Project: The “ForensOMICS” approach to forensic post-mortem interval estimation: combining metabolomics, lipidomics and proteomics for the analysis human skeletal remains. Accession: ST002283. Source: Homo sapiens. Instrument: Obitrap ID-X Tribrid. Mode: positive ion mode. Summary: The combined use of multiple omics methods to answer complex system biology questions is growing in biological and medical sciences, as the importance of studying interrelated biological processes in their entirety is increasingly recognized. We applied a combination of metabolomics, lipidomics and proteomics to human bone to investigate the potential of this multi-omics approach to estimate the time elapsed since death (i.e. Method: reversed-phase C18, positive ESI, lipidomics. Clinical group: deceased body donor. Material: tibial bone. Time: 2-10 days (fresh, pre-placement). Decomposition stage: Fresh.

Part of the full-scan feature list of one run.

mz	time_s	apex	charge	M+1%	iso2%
968.8073	461	2.2e6	1	41	-
780.5988	461	9.8e5	-	-	-
827.5994	461	7.9e5	-	-	-
668.9842	461	7.3e5	-	-	-
798.0000	461	5.8e5	-	-	-
656.5315	461	5.8e5	-	-	-
582.5098	461	1.6e6	-	-	-
994.8239	461	1.5e6	1	48	-
794.6500	461	1.3e6	1	62	-
738.5885	461	1.2e6	-	-	-
1015.8187	461	1.1e6	-	-	-
888.6919	461	1.0e6	1	71	-
534.3875	461	9.2e5	-	-	-
710.5925	461	8.9e5	-	-	-
922.6839	461	7.9e5	-	-	-
819.5117	461	7.5e5	-	-	-
645.4975	461	6.3e5	-	-	-
1170.8564	461	6.3e5	-	-	-
809.6315	461	6.2e5	-	-	-
914.7572	461	5.9e5	-	-	-
812.6204	461	5.8e5	-	-	-
1046.7893	461	5.5e5	-	-	-
828.6535	462	1.0e6	-	-	-
874.7130	462	7.3e5	-	-	-
820.6296	462	5.7e5	-	-	-
821.6692	462	5.4e5	-	-	-
768.5976	462	5.3e5	-	-	-
1014.8147	463	1.9e6	-	-	-
951.8037	463	1.8e6	-	-	-
806.6141	463	1.1e6	1	53	-
1043.8511	463	8.9e5	-	-	-
687.9345	463	8.6e5	-	-	-
1019.7682	463	8.3e5	-	-	-
985.7321	463	6.8e5	-	-	-
745.6236	463	7.0e5	-	-	-
753.9737	463	5.9e5	-	-	-
714.5880	464	5.3e5	-	-	-
942.7405	464	2.6e6	-	-	-
915.6911	464	2.2e6	-	-	-
754.6168	464	2.1e6	-	-	-
728.5913	464	2.0e6	-	-	-
1040.8323	464	1.9e6	1	61	-
970.7683	464	1.8e6	-	-	-
1042.8458	464	1.4e6	-	-	-
1068.8642	464	1.1e6	1	59	-
1010.7474	464	1.1e6	-	-	-
698.5932	464	1.1e6	-	-	-
929.7437	464	1.0e6	-	-	-
1076.0321	464	1.0e6	1	84	-
842.7065	464	1.0e6	-	-	-
852.6536	464	1.0e6	1	57	-
703.5402	464	9.8e5	-	-	-
914.7071	464	9.7e5	-	-	-
820.6661	464	9.3e5	-	-	-
875.7146	464	8.2e5	-	-	-
1098.0131	464	7.7e5	1	95	-
726.6240	464	7.6e5	-	-	-
870.7316	464	6.9e5	-	-	-
1016.8169	464	6.8e5	-	-	-
747.5655	464	6.7e5	-	-	-
829.6588	464	6.5e5	-	-	-
583.5775	464	6.3e5	-	-	-
958.7333	464	6.3e5	-	-	-
984.7477	464	6.0e5	-	-	-
887.7327	464	5.7e5	-	-	-
801.0620	464	5.6e5	-	-	-
672.5265	464	5.3e5	-	-	-
1045.7878	466	6.4e5	-	-	-
380.3382	466	5.8e5	-	-	-
729.5948	466	6.6e5	-	-	-
794.6127	466	6.6e5	-	-	-
566.4781	467	1.3e6	-	-	-
781.6675	467	1.1e6	-	-	-
737.6119	467	7.5e5	-	-	-
731.5437	467	5.5e5	-	-	-
594.5096	467	1.5e6	-	-	-
753.6394	467	8.9e5	-	-	-
856.6799	467	8.2e5	-	-	-
755.6207	467	8.1e5	-	-	-
782.6505	468	1.5e6	-	-	-
810.6821	468	1.2e6	-	-	-
748.5827	468	9.7e5	-	-	-
740.6035	468	8.8e5	-	-	-
933.7187	468	6.5e5	-	-	-
752.6394	468	6.2e5	-	-	-
999.8257	468	9.8e5	-	-	-
764.6034	468	8.9e5	-	-	-
873.6781	468	8.2e5	1	69	-
665.9217	468	7.9e5	-	-	-
925.7858	468	6.1e5	-	-	-
947.6949	468	6.0e5	-	-	-
725.6122	468	5.9e5	-	-	-
808.6291	469	2.1e6	1	41	-
835.6484	469	9.4e5	-	-	-
637.1152	469	7.7e5	-	-	-
928.7623	469	5.6e5	-	-	-
977.7472	470	7.0e5	-	-	-
827.5991	470	5.3e5	-	-	-
757.5592	470	7.7e5	-	-	-
812.6172	470	6.8e5	-	-	-
